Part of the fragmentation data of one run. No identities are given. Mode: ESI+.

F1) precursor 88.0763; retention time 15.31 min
              Peak m/z relative abundance (%)
---------------------------------------------
               70.0662                     24
               72.0455                      7
               72.0818                     22
               88.0766                    100

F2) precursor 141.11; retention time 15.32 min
              Peak m/z relative abundance (%)
---------------------------------------------
               56.9659                      6
               58.0663                     11
               71.0614                     10
               74.0975                      9
               74.1011                      1
               81.0712                      1
               85.0770                     52
               86.0804                      1
               88.8810                      1
               95.0864                      2
               98.0722                     29
               98.9761                     28
               99.9795                      6
              112.0877                    100
              113.0466                      2
              113.0907                      5
              116.9867                     33
              117.9902                      5
              119.0198                      9
              123.0558                      1
              134.9970                     33
              136.0009                      7

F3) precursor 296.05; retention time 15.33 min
              Peak m/z relative abundance (%)
---------------------------------------------
               59.0502                      3
               82.0797                      4
               88.0766                     27
              128.9541                     20
              137.0370                      4
              184.0201                    100
              240.0822                     49
              250.9903                     32
              269.0357                     21

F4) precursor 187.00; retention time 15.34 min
              Peak m/z relative abundance (%)
---------------------------------------------
               83.0865                      3
               88.0225                     23
              104.9931                    100
              105.9964                      1
              130.9388                      1
              142.0688                      1
              163.0186                      3
              181.0293                      3

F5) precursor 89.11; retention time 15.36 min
              Peak m/z relative abundance (%)
---------------------------------------------
               70.0662                     20
               71.0696                      2
               72.0454                     25
               72.0818                    100
               73.0851                      3

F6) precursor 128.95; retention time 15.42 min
              Peak m/z relative abundance (%)
---------------------------------------------
               55.0552                      3
               62.9828                     71
               69.0710                      9
               70.0410                      5
               72.0816                      2
               83.0865                      4
               86.0973                      4
               87.0674                    100
              112.0768                      3

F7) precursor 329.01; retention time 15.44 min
              Peak m/z relative abundance (%)
---------------------------------------------
               98.9849                    100
              104.9931                      1
              128.9540                      4
              174.9927                     36
              176.9896                     15
              246.9272                      1
              247.0045                      3
              251.0007                      8
              252.9976                     14
              329.0065                      3

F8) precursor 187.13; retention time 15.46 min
              Peak m/z relative abundance (%)
---------------------------------------------
               83.0867                      2
               88.0225                     13
              104.9931                    100
              105.9964                      2
              163.0185                      1
              181.0291                      1
              187.1270                     18

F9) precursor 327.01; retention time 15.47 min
              Peak m/z relative abundance (%)
---------------------------------------------
               98.9850                    100
              128.9542                      4
              174.9928                     69
              175.9951                      1
              244.9330                      5
              251.0011                     24
              252.0041                      1
              327.0085                      4

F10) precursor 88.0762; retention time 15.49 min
              Peak m/z relative abundance (%)
---------------------------------------------
               70.0662                     25
               72.0454                      6
               72.0818                     24
               88.0766                    100

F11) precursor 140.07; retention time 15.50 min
              Peak m/z relative abundance (%)
---------------------------------------------
               56.9659                      9
               58.0663                      1
               71.9529                      5
               74.0974                     19
               85.0770                     10
               98.0721                      4
               98.9762                     87
               99.9797                      1
              112.0876                     16
              114.0896                      2
              116.9866                    100
              117.9900                      2
              134.9970                     90
              140.0687                     49

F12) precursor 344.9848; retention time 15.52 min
              Peak m/z relative abundance (%)
---------------------------------------------
              104.9930                     69
              180.9564                      4
              180.9801                      2
              198.9899                      1
              262.9824                    100
              263.9870                      4
              344.9858                     18

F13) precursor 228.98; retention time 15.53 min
              Peak m/z relative abundance (%)
---------------------------------------------
               55.0554                      3
               62.9828                      8
               64.9785                    100
               83.0865                      8
              101.0607                      2
              104.9931                     28
              111.0450                      3
              129.0553                      7
              147.0659                      3

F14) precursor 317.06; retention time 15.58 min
              Peak m/z relative abundance (%)
---------------------------------------------
              128.9541                     14
              144.9935                      2
              166.8991                      1
              234.0779                     20
              234.9186                     14
              235.0810                      5
              235.9479                      1
              272.9717                      1
              289.0617                      9
              299.0488                      1
              317.0571                    100

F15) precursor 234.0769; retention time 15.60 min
              Peak m/z relative abundance (%)
---------------------------------------------
               88.0223                      3
              101.0605                      1
              112.0739                     17
              128.9539                     34
              144.9935                     70
              163.0040                      1
              173.0814                      3
              179.1084                      1
              193.1316                      3
              217.1080                     12
              234.0776                    100

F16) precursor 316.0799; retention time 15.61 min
              Peak m/z relative abundance (%)
---------------------------------------------
              112.0741                      3
              128.9540                      8
              144.9933                     11
              166.9755                      2
              212.0331                      2
              234.0777                    100
              234.9182                      7
              235.0805                      6
              289.0626                      4
              316.0807                      1

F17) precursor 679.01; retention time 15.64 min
              Peak m/z relative abundance (%)
---------------------------------------------
              104.9929                     12
              128.9539                      2
              186.9958                     39
              268.9991                    100
              270.0026                      3
              351.0033                      9
              433.0058                     26
              434.0081                      2
              515.0094                     49
              516.0114                      4
              597.0104                      4
              679.0159                      3

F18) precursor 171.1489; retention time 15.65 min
              Peak m/z relative abundance (%)
---------------------------------------------
               55.0553                      1
               72.0454                     21
               79.0278                      1
               83.0865                      6
               89.0718                     45
              171.1497                    100

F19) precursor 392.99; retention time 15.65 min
              Peak m/z relative abundance (%)
---------------------------------------------
               57.0709                      3
               64.9784                     64
               71.0864                      5
              104.9928                      5
              146.9807                      2
              149.0238                     23
              150.0271                     14
              151.0285                      1
              167.0343                      7
              168.0376                      3
              186.9961                      8
              228.9841                    100
              229.9871                      3
              268.9987                      9

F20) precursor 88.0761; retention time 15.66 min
              Peak m/z relative abundance (%)
---------------------------------------------
               70.0661                     24
               71.0694                      1
               72.0453                      7
               72.0817                     12
               88.0765                    100

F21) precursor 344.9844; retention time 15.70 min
              Peak m/z relative abundance (%)
---------------------------------------------
              104.9930                     67
              180.9790                      3
              198.9896                      1
              262.9822                    100
              263.9855                      5
              344.9854                     17

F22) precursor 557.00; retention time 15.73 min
              Peak m/z relative abundance (%)
---------------------------------------------
               64.9785                     37
              104.9930                      4
              128.9543                      4
              186.9954                      6
              228.9843                    100
              229.9879                      3
              268.9991                      8
              392.9127                      1
              392.9905                     38
              393.9923                      1
              474.9945                     18
              556.9978                      6

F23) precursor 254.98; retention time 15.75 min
              Peak m/z relative abundance (%)
---------------------------------------------
               90.9775                     21
              104.9930                    100
              128.9544                      2
              130.0397                      2
              172.9801                     20
              174.0295                      2
              186.9958                     24

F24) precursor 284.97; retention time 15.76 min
              Peak m/z relative abundance (%)
---------------------------------------------
              104.9930                     14
              114.9621                      6
              120.9668                    100
              120.9872                      4
              179.8833                      3
              197.0790                      3
              202.9698                     63
              274.3453                      3

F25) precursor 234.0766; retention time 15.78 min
              Peak m/z relative abundance (%)
---------------------------------------------
               88.0223                      3
              112.0740                     18
              128.9540                     21
              144.9934                     63
              155.0717                      1
              163.0054                      1
              173.0807                      2
              174.1343                      1
              179.1060                      1
              182.0647                      1
              193.1318                      3
              217.1077                     14
              234.0777                    100

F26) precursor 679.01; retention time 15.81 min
              Peak m/z relative abundance (%)
---------------------------------------------
              104.9930                     13
              186.9958                     43
              268.9991                    100
              270.0029                      3
              351.0027                      9
              433.0059                     26
              434.0077                      1
              515.0094                     50
              516.0123                      3
              597.0107                      4
              679.0129                      3

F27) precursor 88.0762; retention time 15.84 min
              Peak m/z relative abundance (%)
---------------------------------------------
               70.0661                     23
               72.0454                      6
               72.0818                     14
               88.0766                    100

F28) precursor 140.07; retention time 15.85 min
              Peak m/z relative abundance (%)
---------------------------------------------
               56.9659                      4
               58.0661                      1
               71.9529                      3
               74.0974                     42
               75.1007                      1
               85.0770                      4
               98.0721                      2
               98.9761                     44
               99.9798                      1
              112.0875                      6
              114.0896                      4
              116.9865                     51
              117.9897                      1
              134.9969                     42
              140.0686                    100

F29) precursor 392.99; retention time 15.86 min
              Peak m/z relative abundance (%)
---------------------------------------------
               57.0710                      4
               64.9784                     57
               71.0866                      9
               72.0899                      3
              104.9932                      4
              128.9539                      3
              146.9806                      1
              149.0238                     37
              150.0272                     16
              151.0291                      1
              167.0346                     11
              168.0381                      6
              186.9960                      6
              228.9841                    100
              229.9869                      1
              268.9995                      9
              310.9037                      1

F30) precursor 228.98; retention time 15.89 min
              Peak m/z relative abundance (%)
---------------------------------------------
               55.0554                      1
               62.9828                      7
               64.9785                    100
               83.0864                      5
              101.0607                      2
              104.9930                     25
              111.0449                      3
              129.0549                      3
              147.0659                      2
              211.1340                      1

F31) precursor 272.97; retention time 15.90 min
              Peak m/z relative abundance (%)
---------------------------------------------
              104.9930                     37
              106.9974                      4
              107.9676                     23
              111.8759                      3
              128.9544                      6
              186.9961                     15
              215.0538                      6
              234.9448                      4
              258.8503                      4
              264.3312                      5
              272.9709                    100

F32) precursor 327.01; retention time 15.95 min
              Peak m/z relative abundance (%)
---------------------------------------------
               98.9850                    100
              116.9954                      2
              128.9543                      6
              174.9928                     57
              244.9329                      3
              251.0008                     24
              327.0076                      4

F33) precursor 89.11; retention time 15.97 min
              Peak m/z relative abundance (%)
---------------------------------------------
               70.0662                     18
               71.0696                      2
               72.0454                     22
               72.0818                    100
               73.0850                      3
               89.1082                      1

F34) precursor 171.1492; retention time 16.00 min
              Peak m/z relative abundance (%)
---------------------------------------------
               55.0553                      1
               72.0454                     22
               73.0490                      1
               83.0866                      6
               89.0719                     46
               90.0755                      1
              125.1070                      1
              171.1498                    100

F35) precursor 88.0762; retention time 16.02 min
              Peak m/z relative abundance (%)
---------------------------------------------
               70.0662                     23
               71.0695                      1
               72.0454                      7
               72.0818                     23
               88.0766                    100

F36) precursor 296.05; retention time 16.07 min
              Peak m/z relative abundance (%)
---------------------------------------------
               79.0474                      3
               88.0768                     18
              128.9541                     42
              184.0198                    100
              212.8797                      4
              234.9176                      6
              240.0828                     64
              250.9891                     26
              269.0351                     15

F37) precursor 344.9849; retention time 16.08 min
              Peak m/z relative abundance (%)
---------------------------------------------
               74.0972                      1
              104.9931                     67
              134.9742                      1
              180.9565                      4
              180.9788                      2
              262.9825                    100
              263.9864                      4
              302.9739                      1
              342.8863                      1
              344.9858                     16

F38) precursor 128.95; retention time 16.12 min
              Peak m/z relative abundance (%)
---------------------------------------------
               55.0554                      4
               57.0712                      3
               62.9829                    100
               69.0708                     12
               70.0409                      5
               72.0818                      3
               83.0865                      5
               86.0973                      3
               87.0675                     68

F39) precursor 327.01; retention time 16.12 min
              Peak m/z relative abundance (%)
---------------------------------------------
               98.9850                    100
              116.9953                      3
              128.9541                      5
              174.9929                     58
              244.9322                      3
              251.0012                     18
              327.0096                      4

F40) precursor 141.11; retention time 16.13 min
              Peak m/z relative abundance (%)
---------------------------------------------
               56.9659                      1
               58.0663                      5
               71.0614                      5
               74.0973                      6
               81.0712                      1
               85.0770                     25
               86.8807                      1
               98.0721                     16
               98.9761                     17
               99.9798                      2
              112.0877                     47
              116.9866                     17
              117.9902                      1
              118.9828                      1
              118.9909                      1
              119.0193                      2
              134.9969                     16
              136.0007                      2
              141.1140                    100

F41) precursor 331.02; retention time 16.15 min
              Peak m/z relative abundance (%)
---------------------------------------------
               59.0615                    100
               60.0568                      5
               84.0339                      1
               98.9850                     55
              104.9932                      1
              128.9458                      1
              128.9542                      4
              174.9927                     10
              175.9975                      2
              176.9897                     15
              245.9643                      1
              252.9991                      9
              254.9946                      2
              272.9708                     38
              304.0128                      5

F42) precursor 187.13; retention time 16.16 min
              Peak m/z relative abundance (%)
---------------------------------------------
               83.0865                      1
               88.0225                     12
              104.9931                    100
              105.9965                      2
              163.0188                      1
              181.0295                      1
              187.1270                     15

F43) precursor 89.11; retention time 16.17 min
              Peak m/z relative abundance (%)
---------------------------------------------
               70.0662                     19
               72.0455                     21
               72.0818                    100
               73.0851                      2

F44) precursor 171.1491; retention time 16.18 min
              Peak m/z relative abundance (%)
---------------------------------------------
               55.0554                      1
               72.0454                     22
               83.0866                      5
               89.0719                     51
              114.9621                      1
              125.1078                      1
              171.1499                    100

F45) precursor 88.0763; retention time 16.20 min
              Peak m/z relative abundance (%)
---------------------------------------------
               70.0662                     24
               72.0455                      6
               72.0818                     23
               88.0766                    100

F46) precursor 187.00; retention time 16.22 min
              Peak m/z relative abundance (%)
---------------------------------------------
               83.0864                      2
               88.0225                     14
              104.9931                    100
              105.9963                      2
              163.0189                      2
              181.0286                      2

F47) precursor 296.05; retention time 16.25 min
              Peak m/z relative abundance (%)
---------------------------------------------
               59.0041                      3
               88.0766                     15
              128.9539                     28
              184.0199                    100
              212.8690                      4
              234.9188                      7
              240.0827                     63
              250.9892                     35
              255.9374                      3
              269.0358                     22

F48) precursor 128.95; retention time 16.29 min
              Peak m/z relative abundance (%)
---------------------------------------------
               55.0553                      5
               62.9828                    100
               69.0707                      5
               70.0410                     11
               83.0865                      5
               86.0972                      3
               87.0675                     78
              111.1173                      2
              112.0763                      2

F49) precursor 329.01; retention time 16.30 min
              Peak m/z relative abundance (%)
---------------------------------------------
               98.9850                    100
              104.9932                      2
              128.9542                      4
              174.9928                     38
              176.9897                     18
              247.0054                      3
              251.0008                      7
              252.9980                     13
              329.0057                      3

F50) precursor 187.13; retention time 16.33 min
              Peak m/z relative abundance (%)
---------------------------------------------
               83.0865                      2
               88.0224                     16
              104.9930                    100
              105.9963                      2
              163.0189                      2
              181.0297                      1
              187.1269                     20

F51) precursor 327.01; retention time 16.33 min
              Peak m/z relative abundance (%)
---------------------------------------------
               98.9849                    100
              128.9540                      5
              174.9927                     57
              244.9323                      5
              251.0009                     23
              327.0088                      3

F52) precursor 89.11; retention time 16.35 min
              Peak m/z relative abundance (%)
---------------------------------------------
               70.0662                     17
               71.0694                      2
               72.0454                     26
               72.0818                    100
               73.0852                      3

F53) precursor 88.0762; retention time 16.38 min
              Peak m/z relative abundance (%)
---------------------------------------------
               70.0662                     24
               71.0695                      1
               72.0454                      6
               72.0818                     23
               88.0766                    100

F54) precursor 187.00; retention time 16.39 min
              Peak m/z relative abundance (%)
---------------------------------------------
               83.0864                      2
               88.0225                     16
              104.9931                    100
              105.9962                      1
              163.0187                      3
              181.0290                      3

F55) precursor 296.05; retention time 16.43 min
              Peak m/z relative abundance (%)
---------------------------------------------
               63.9264                      3
               88.0766                     13
               94.0452                      3
               96.9036                      2
              128.9541                     21
              142.8177                      3
              184.0199                    100
              234.9188                      4
              240.0824                     44
              250.9890                     33
              269.0356                     20

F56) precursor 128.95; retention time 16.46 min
              Peak m/z relative abundance (%)
---------------------------------------------
               55.0553                      3
               59.0506                      3
               62.9828                    100
               69.0707                      4
               70.0409                      9
               71.0502                      3
               83.0864                     11
               87.0675                     90

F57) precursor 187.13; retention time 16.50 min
              Peak m/z relative abundance (%)
---------------------------------------------
               83.0865                      2
               88.0224                     19
              104.9930                    100
              105.9963                      2
              163.0179                      2
              181.0291                      1
              187.1269                     23

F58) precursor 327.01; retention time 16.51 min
              Peak m/z relative abundance (%)
---------------------------------------------
               98.9850                    100
              128.9540                      4
              174.9928                     58
              244.9324                      3
              251.0009                     19
              327.0093                      3

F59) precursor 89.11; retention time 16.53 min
              Peak m/z relative abundance (%)
---------------------------------------------
               70.0661                     20
               71.0694                      2
               72.0454                     24
               72.0818                    100
               73.0852                      3

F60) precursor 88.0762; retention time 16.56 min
              Peak m/z relative abundance (%)
---------------------------------------------
               70.0661                     23
               72.0453                      7
               72.0817                     21
               88.0765                    100

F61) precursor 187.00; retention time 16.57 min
              Peak m/z relative abundance (%)
---------------------------------------------
               83.0864                      2
               88.0224                     21
              104.9930                    100
              105.9962                      2
              142.0690                      1
              163.0185                      4
              181.0290                      4

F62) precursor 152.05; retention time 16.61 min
              Peak m/z relative abundance (%)
---------------------------------------------
               58.0662                     10
               59.0503                      1
               59.0740                     14
               89.0607                      4
              111.0816                      1
              152.0477                    100

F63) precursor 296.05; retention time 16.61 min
              Peak m/z relative abundance (%)
---------------------------------------------
               67.9515                      3
               88.0765                     15
              105.0800                      3
              128.9538                     32
              144.1532                      3
              148.8393                      3
              184.0197                    100
              234.9169                      5
              240.0829                     54
              250.9884                     47
              269.0345                     29

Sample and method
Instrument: Q Exactive
Preparation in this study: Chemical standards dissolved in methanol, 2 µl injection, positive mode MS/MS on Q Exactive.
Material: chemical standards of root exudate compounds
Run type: standard
Method: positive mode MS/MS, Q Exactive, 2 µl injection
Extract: methanol
Study: Library of exudate compounds
Tags: Exudates, compounds, LCMS
Accession: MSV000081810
